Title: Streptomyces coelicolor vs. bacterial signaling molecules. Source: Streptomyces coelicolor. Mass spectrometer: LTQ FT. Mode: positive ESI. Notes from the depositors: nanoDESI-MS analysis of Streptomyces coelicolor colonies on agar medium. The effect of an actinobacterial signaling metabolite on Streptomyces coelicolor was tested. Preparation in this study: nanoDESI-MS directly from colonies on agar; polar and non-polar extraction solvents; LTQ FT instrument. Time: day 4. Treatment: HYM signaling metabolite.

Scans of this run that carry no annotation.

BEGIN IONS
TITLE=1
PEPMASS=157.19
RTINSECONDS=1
71.11 6
72.00 7
73.43 9
74.52 66
75.30 16
76.09 24
77.12 4
96.83 5
97.69 21
98.59 5
99.32 7
100.31 4
112.01 90
112.72 100
130.37 26
131.12 4
END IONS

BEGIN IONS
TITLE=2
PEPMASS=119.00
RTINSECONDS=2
57.77 100
58.85 89
59.56 3
71.94 11
END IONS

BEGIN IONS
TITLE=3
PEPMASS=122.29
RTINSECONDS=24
80.95 11
102.90 57
103.91 16
104.82 48
111.00 4
113.40 100
122.42 32
END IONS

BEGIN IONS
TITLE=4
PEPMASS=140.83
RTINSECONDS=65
74.19 100
74.85 5
81.04 8
82.09 4
95.49 3
96.06 87
113.87 10
END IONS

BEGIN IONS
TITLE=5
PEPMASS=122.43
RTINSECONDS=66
80.84 51
90.41 9
104.41 12
104.98 44
113.40 100
114.05 15
END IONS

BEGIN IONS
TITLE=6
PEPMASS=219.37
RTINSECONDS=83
73.97 5
101.96 39
113.22 4
114.00 2
116.86 4
117.96 50
118.92 100
128.00 2
130.00 4
136.17 3
149.99 3
158.05 4
158.97 5
160.02 13
160.95 6
162.06 7
172.10 4
174.25 3
175.07 40
176.05 20
176.96 6
200.12 43
200.96 64
201.96 22
204.18 4
END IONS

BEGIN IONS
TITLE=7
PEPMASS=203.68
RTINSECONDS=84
73.85 50
86.00 2
87.98 5
100.00 11
112.90 19
115.96 2
118.03 2
119.05 3
125.04 7
126.04 3
133.09 2
142.87 71
143.96 2
157.13 5
158.10 13
161.10 2
166.99 2
173.06 5
175.08 5
184.93 100
186.07 21
193.90 3
END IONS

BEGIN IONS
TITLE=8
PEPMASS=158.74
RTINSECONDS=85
69.93 2
72.71 2
73.85 12
98.81 6
111.94 22
112.91 4
113.87 100
114.89 8
131.83 5
140.93 5
END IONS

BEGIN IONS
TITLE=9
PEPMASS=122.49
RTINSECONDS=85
80.99 10
81.96 5
94.09 2
94.99 8
101.96 5
103.91 21
104.90 41
110.57 6
111.09 2
113.34 100
113.91 2
122.42 23
END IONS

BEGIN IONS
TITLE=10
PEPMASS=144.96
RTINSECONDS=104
83.96 11
85.99 9
96.97 21
97.83 85
100.96 11
101.97 20
125.99 13
127.91 100
132.38 3
END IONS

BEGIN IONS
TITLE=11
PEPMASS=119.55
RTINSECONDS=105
57.81 30
58.87 100
59.85 43
72.90 3
100.93 2
101.95 23
END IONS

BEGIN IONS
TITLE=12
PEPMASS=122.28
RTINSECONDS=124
54.73 5
56.91 5
80.91 18
95.00 5
102.94 100
103.99 26
104.78 64
110.41 11
113.47 74
END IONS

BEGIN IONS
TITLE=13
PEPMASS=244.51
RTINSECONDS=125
84.00 3
99.94 2
111.93 6
118.03 14
120.03 17
121.06 3
123.02 2
129.02 7
147.03 12
155.93 11
157.05 2
167.10 5
180.99 49
182.06 3
184.13 7
185.07 21
186.07 4
199.21 4
200.00 22
203.05 5
209.08 4
214.19 2
217.09 30
224.96 4
226.02 68
227.01 100
228.15 14
END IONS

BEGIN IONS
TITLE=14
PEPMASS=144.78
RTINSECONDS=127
83.97 5
86.00 12
96.86 9
97.88 37
100.94 4
101.90 9
126.06 7
126.91 3
127.95 100
132.33 2
END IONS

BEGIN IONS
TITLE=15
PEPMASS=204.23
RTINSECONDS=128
73.87 39
87.96 2
98.08 3
99.97 13
112.93 10
115.00 2
116.10 3
125.04 8
126.03 3
142.85 67
144.04 3
158.19 10
160.12 3
161.04 5
175.06 8
184.98 100
186.09 24
END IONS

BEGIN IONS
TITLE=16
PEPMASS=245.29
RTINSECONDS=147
99.95 2
117.93 5
119.92 22
121.05 2
128.93 4
130.04 3
147.04 13
155.09 2
155.98 13
157.15 3
167.08 2
169.86 3
181.02 100
182.09 6
184.06 3
185.09 18
186.08 4
189.12 3
198.13 2
199.19 2
200.08 17
201.09 5
202.11 5
209.03 4
210.10 3
214.05 7
217.04 49
218.20 5
226.07 39
227.05 99
228.13 27
229.07 4
235.07 2
END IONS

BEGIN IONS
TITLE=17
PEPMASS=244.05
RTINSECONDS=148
112.00 4
113.96 2
114.99 3
118.06 9
120.02 11
121.07 5
122.98 4
129.04 8
147.06 12
152.97 3
155.02 2
156.01 6
167.06 4
167.89 24
181.05 6
184.00 5
185.09 9
195.11 4
197.27 2
198.21 4
199.13 4
200.15 15
201.17 4
209.12 5
214.09 3
215.11 4
217.03 28
224.97 87
226.02 100
227.03 62
228.09 7
END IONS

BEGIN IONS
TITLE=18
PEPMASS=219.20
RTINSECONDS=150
101.96 18
117.96 22
118.97 57
121.36 2
135.18 2
149.95 6
157.05 4
158.05 4
158.91 10
175.11 34
177.08 10
189.14 5
191.10 11
198.91 3
200.14 88
201.10 100
203.14 23
207.32 6
END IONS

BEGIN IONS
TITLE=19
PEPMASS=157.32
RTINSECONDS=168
71.09 8
74.20 53
74.72 3
97.12 19
97.68 2
98.28 3
112.02 100
112.90 2
129.83 14
END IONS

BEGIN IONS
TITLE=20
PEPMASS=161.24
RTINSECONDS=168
59.86 40
73.93 2
83.93 25
89.86 17
100.10 2
101.00 5
101.92 9
102.82 30
113.03 5
113.88 25
114.86 17
116.01 2
118.10 4
130.01 11
130.97 3
131.92 100
132.99 39
143.00 55
143.98 42
END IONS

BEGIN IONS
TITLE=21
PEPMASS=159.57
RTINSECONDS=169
73.98 4
74.86 11
98.90 8
99.87 8
112.89 100
113.89 31
114.90 79
116.89 16
118.05 3
131.95 38
132.91 4
141.04 7
142.05 2
143.01 2
END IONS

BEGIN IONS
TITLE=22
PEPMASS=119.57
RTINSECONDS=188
57.78 27
58.83 100
59.84 44
72.03 3
72.87 11
73.93 6
101.91 61
END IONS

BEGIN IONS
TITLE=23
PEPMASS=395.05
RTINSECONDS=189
119.97 5
134.01 2
161.00 7
174.95 6
219.16 3
222.06 3
223.95 2
226.18 2
232.18 5
238.05 33
239.09 28
240.04 5
252.07 23
253.04 13
254.16 3
280.26 2
362.23 10
363.26 4
377.22 8
378.16 4
379.21 100
380.26 24
381.27 3
END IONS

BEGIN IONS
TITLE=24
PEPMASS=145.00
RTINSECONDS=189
96.93 23
97.92 100
100.84 9
101.84 22
126.01 4
127.99 7
END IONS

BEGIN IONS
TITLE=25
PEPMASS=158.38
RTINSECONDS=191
72.94 3
74.04 20
75.05 9
96.96 3
97.98 2
98.92 7
111.12 3
112.01 29
113.09 92
114.09 100
130.81 3
131.85 5
END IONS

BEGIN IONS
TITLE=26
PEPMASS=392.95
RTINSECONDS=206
119.95 5
161.00 13
174.96 23
221.99 6
225.97 7
230.14 15
237.96 41
239.05 27
240.17 8
252.10 46
253.09 23
266.06 5
278.01 5
280.12 8
281.12 12
292.12 5
293.16 5
294.19 9
295.18 35
296.13 7
306.15 6
308.22 6
309.17 7
320.15 7
334.17 7
348.14 5
349.19 4
350.26 5
360.25 8
361.31 5
362.26 13
375.24 11
376.26 5
377.24 90
378.22 21
379.23 100
END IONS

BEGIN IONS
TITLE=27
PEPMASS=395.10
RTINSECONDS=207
120.03 4
134.02 2
160.93 6
161.97 3
175.02 5
219.19 3
220.99 3
222.06 2
224.11 4
232.11 6
238.06 30
239.05 20
240.03 5
252.07 21
253.04 15
254.02 4
280.13 3
308.18 4
336.20 3
362.29 9
363.29 3
364.39 2
377.32 9
378.31 7
379.26 100
380.24 27
381.50 3
END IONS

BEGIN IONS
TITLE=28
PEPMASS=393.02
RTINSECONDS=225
160.07 5
161.05 16
175.09 29
222.18 6
226.13 7
230.19 17
238.12 42
239.11 28
240.09 6
252.17 50
253.13 28
266.18 5
278.15 7
280.16 8
281.17 10
292.18 9
293.20 5
294.20 8
295.21 45
296.20 9
306.20 9
308.17 6
309.14 5
320.20 10
321.18 5
334.23 8
335.26 5
348.21 5
360.26 16
361.31 6
362.29 9
375.31 12
376.35 7
377.27 100
378.29 29
379.25 65
END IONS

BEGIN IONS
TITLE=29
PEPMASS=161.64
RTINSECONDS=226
59.83 62
83.96 30
84.77 2
89.97 25
101.09 4
101.98 18
102.77 47
112.96 6
115.05 24
117.08 4
117.86 5
130.30 11
132.09 3
132.93 56
135.05 2
142.96 100
144.00 65
145.05 2
151.49 11
152.49 2
END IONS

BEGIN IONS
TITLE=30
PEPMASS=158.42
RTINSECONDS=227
73.92 10
74.91 4
98.80 5
110.95 2
111.90 14
112.93 39
113.97 100
114.84 3
131.80 3
END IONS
